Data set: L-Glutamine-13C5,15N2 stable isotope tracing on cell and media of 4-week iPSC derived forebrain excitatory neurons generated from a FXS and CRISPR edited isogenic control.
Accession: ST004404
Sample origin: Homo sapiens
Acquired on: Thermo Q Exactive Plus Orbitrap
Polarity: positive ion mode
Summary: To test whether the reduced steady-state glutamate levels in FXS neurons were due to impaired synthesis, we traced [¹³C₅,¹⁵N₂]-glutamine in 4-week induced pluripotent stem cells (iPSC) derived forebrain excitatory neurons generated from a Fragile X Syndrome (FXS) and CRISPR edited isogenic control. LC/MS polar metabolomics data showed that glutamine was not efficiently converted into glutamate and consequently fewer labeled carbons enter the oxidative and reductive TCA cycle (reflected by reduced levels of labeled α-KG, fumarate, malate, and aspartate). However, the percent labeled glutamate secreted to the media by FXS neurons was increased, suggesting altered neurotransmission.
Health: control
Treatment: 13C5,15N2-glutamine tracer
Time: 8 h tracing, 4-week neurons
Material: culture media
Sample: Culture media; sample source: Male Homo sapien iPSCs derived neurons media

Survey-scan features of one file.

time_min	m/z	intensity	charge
10.60	710.220	2.0e5	-
10.60	76.040	4.2e4	-
10.63	827.921	2.0e5	3
10.63	248.076	1.7e5	-
10.63	709.647	9.9e4	-
10.63	642.157	7.6e4	-
10.63	133.097	6.9e4	-
10.63	119.090	5.5e4	-
10.63	89.060	4.3e4	-
10.63	149.096	4.1e4	-
10.65	709.934	2.8e5	-
10.65	709.791	2.6e5	-
10.65	277.103	6.7e4	-
10.65	115.089	6.4e4	-
10.65	827.754	5.5e4	-
10.65	657.123	5.4e4	-
10.65	153.091	5.2e4	-
10.65	133.076	5.1e4	-
10.65	658.123	4.2e4	-
10.65	113.060	3.7e4	-
10.68	635.142	3.8e5	-
10.68	640.159	2.3e5	-
10.68	622.184	2.2e5	-
10.68	280.169	1.8e5	-
10.68	310.090	1.5e5	-
10.68	212.085	8.8e4	-
10.68	621.444	8.3e4	-
10.68	674.093	7.7e4	-
10.68	270.148	6.2e4	-
10.68	429.279	5.3e4	-
10.68	651.113	4.7e4	-
10.68	179.049	4.5e4	-
10.68	209.165	3.6e4	-
10.70	617.169	7.6e5	-
10.70	188.176	4.2e5	1
10.70	307.083	3.6e5	2
10.70	636.142	2.6e5	1
10.70	309.592	2.2e5	-
10.70	623.193	1.9e5	-
10.70	624.190	1.8e5	1
